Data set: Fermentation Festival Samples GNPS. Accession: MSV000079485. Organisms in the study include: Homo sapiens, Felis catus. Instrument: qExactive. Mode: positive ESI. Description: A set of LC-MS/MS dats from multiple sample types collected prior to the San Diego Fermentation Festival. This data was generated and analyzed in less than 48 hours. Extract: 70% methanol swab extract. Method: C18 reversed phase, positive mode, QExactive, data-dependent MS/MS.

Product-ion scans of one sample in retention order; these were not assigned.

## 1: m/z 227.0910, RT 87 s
109.0649:6.5
109.1012:5.1
121.1012:4.4
123.0806:14.3
125.0599:4.5
125.0961:5.3
133.1010:4.0
135.0441:5.3
137.0595:5.9
139.0753:15.2
140.0466:8.2
151.0750:5.7
151.1113:7.0
152.0467:8.6
155.0701:18.3
163.0387:7.1
166.0622:21.4
167.0701:100.0
178.0622:67.9
181.0494:18.8
181.0856:23.1
183.0653:4.9
195.0651:19.5
196.0728:5.7
209.0805:49.8
209.1131:6.3
209.1526:7.6
227.0913:14.8

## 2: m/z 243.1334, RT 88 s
123.0805:4.3
129.0658:12.6
132.1018:100.0
141.0657:10.3
149.0956:3.3
197.1281:75.8
207.1373:3.9
243.1331:6.2

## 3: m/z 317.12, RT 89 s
153.0543:8.5
167.0701:24.2
170.0572:8.9
178.0623:18.2
181.0849:10.2
182.0570:23.3
184.0725:5.6
185.0804:19.1
191.0695:4.7
192.0773:9.6
194.0571:100.0
195.0645:5.9
197.0805:77.0
203.0695:5.8
204.0778:4.1
209.0804:51.1
219.1004:8.4
220.0730:8.8
221.0797:12.5
223.0962:9.2
227.0914:6.0
235.0961:15.0
236.0670:6.1
251.0917:14.0
263.0908:39.3
281.1019:7.1

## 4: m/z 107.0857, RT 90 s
105.0450:4.4
105.0701:54.0
107.0857:100.0

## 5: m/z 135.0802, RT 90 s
105.0700:10.8
107.0494:14.3
107.0858:100.0
119.0855:4.4
135.0803:53.3

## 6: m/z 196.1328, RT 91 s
122.0601:89.5
150.0912:5.6
172.9521:7.3
178.0578:5.9
178.1223:100.0
196.1328:75.0

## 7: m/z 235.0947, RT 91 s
107.0857:8.7
113.9638:10.7
126.9622:3.7
147.0786:4.3
159.0802:4.0
175.1468:5.0
187.0747:5.8
196.9039:8.6
217.0967:18.0
217.1936:4.8
224.8994:47.9
235.0929:100.0

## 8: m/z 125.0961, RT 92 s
105.0702:9.7
107.0857:100.0
109.0648:5.4
111.0442:11.0
123.0203:3.9
125.0961:99.4

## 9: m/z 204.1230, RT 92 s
105.0700:5.3
107.0858:4.2
123.0804:100.0
125.0957:3.9
127.0749:4.0
132.1016:5.8
139.9817:48.0
141.0908:40.3
143.1060:5.5
151.0753:28.1
158.1174:59.7
169.0853:27.2
187.0961:79.8

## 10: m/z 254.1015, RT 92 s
108.0446:20.8
134.0602:12.2
138.0546:12.7
144.0805:5.2
148.0752:5.6
160.0755:17.0
162.0545:6.4
162.0904:6.4
164.0705:26.8
172.0754:32.1
176.0708:3.9
178.0858:5.9
186.0235:5.8
188.0703:100.0
190.0855:30.2
200.0701:7.2
202.9123:3.5
206.0811:39.3
208.0963:17.7
213.0419:5.8
218.0807:22.2
230.9085:6.3
231.0307:12.0
231.0520:11.2
236.0915:8.0
236.1277:4.6
249.0636:6.5
254.1031:20.8

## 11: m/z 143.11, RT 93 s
101.9509:3.4
102.0132:12.6
105.0704:3.5
107.0858:75.0
113.9638:9.7
114.9653:12.8
116.9662:13.0
117.9662:13.5
118.9630:10.0
120.0236:100.0
122.0308:4.3
123.0389:3.4
125.0960:98.1
140.9820:3.6
143.1064:49.5

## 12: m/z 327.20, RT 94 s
116.0709:13.9
117.0739:4.7
133.0858:100.0
177.1124:10.4
309.1687:3.9
